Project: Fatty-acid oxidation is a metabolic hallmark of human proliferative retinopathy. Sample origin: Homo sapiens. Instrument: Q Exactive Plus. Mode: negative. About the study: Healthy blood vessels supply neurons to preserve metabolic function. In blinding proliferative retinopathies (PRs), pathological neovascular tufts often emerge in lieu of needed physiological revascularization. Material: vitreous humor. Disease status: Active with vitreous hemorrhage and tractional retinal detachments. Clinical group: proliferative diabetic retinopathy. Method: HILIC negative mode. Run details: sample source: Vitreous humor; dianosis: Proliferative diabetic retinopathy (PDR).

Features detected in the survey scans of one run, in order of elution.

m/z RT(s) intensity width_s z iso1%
345.016 256 1.6e6 13 - -
263.012 256 1.4e6 18 - -
209.004 256 5.6e5 16 - -
331.000 256 1.5e5 3 - -
512.331 256 1.1e6 30 - -
551.032 256 8.8e5 11 - -
291.007 256 6.7e5 13 1 7
277.028 256 5.2e5 16 - -
509.022 256 4.0e5 12 - -
506.302 256 1.7e5 4 - -
727.364 256 1.6e5 2 - -
661.375 256 1.5e5 2 - -
673.378 256 1.5e5 2 - -
150.056 257 2.6e5 7 - -
175.051 257 1.8e5 5 - -
528.355 257 1.7e5 4 - -
539.323 257 1.7e5 5 - -
492.990 257 1.6e5 5 - -
499.328 257 5.1e5 19 1 36
143.991 257 2.0e5 2 - -
75.009 257 6.0e5 6 - -
373.011 257 4.6e5 12 - -
214.082 257 2.8e5 8 - -
619.347 257 1.8e5 2 - -
196.073 258 1.4e6 4 1 10
119.017 258 9.0e5 8 - -
364.239 258 7.6e5 30 - -
365.223 258 6.4e5 30 - -
149.046 258 4.8e5 4 - -
526.346 258 3.9e5 25 - -
278.154 258 2.6e5 24 - -
455.014 258 2.4e5 6 - -
410.988 258 2.1e5 6 - -
321.197 258 1.8e5 9 - -
317.021 258 1.7e5 5 - -
496.281 258 1.5e5 7 - -
214.079 258 1.5e5 2 - -
307.028 258 2.4e5 9 - -
574.995 258 1.7e5 5 - -
636.362 258 1.4e5 2 - -
83.011 258 1.3e5 2 - -
192.070 258 6.4e5 32 - -
442.271 258 2.9e5 30 - -
128.005 258 2.2e5 12 - -
346.019 258 1.7e5 6 - -
482.320 258 1.3e5 5 - -
257.046 258 9.4e5 31 - -
427.019 258 9.0e5 13 - -
581.371 258 3.4e5 29 - -
531.294 258 1.6e5 2 - -
211.059 258 1.6e5 6 - -
365.242 258 1.6e5 2 - -
543.354 258 1.4e5 3 - -
132.030 259 3.2e5 4 - -
510.296 259 2.1e5 8 - -
381.010 259 1.9e5 9 - -
591.026 259 1.7e5 6 - -
235.017 259 1.5e5 4 - -
264.016 259 1.3e5 2 - -
299.006 259 4.6e5 34 - -
507.295 259 2.0e5 3 - -
385.008 259 1.7e5 4 - -
392.234 259 1.3e5 3 - -
525.344 259 1.4e6 26 - -
481.318 260 4.7e5 30 - -
635.360 260 3.2e5 16 - -
201.038 260 1.9e5 4 - -
418.249 260 1.7e5 3 - -
593.332 260 1.6e5 2 - -
478.270 260 1.6e5 2 - -
567.356 260 1.4e5 2 - -
507.333 260 1.4e5 2 - -
637.358 260 1.4e5 2 - -
495.304 260 2.8e5 12 - -
552.035 260 1.5e5 7 - -
117.019 260 1.3e5 4 - -
105.019 260 1.4e6 5 - -
119.035 260 3.9e5 5 - -
213.074 260 3.3e5 4 - -
617.350 260 3.0e5 25 - -
303.005 260 2.2e5 7 - -
304.170 260 1.7e5 7 - -
531.294 260 1.4e5 1 - -
673.378 261 1.4e5 2 - -
508.317 261 3.2e5 25 - -
140.964 261 2.4e5 18 - -
691.388 261 2.4e5 19 - -
187.023 261 2.3e5 4 - -
209.073 261 1.8e5 6 - -
139.979 261 1.4e5 3 - -
212.064 261 3.4e5 7 - -
482.302 261 3.4e5 25 - -
195.025 261 2.5e5 11 - -
136.991 261 2.1e5 9 - -
489.323 261 1.8e5 5 - -
447.276 261 1.4e5 4 - -
214.079 261 1.4e5 2 - -
524.312 261 1.3e5 5 - -
119.995 262 2.4e5 4 - -
225.024 262 2.3e5 6 - -
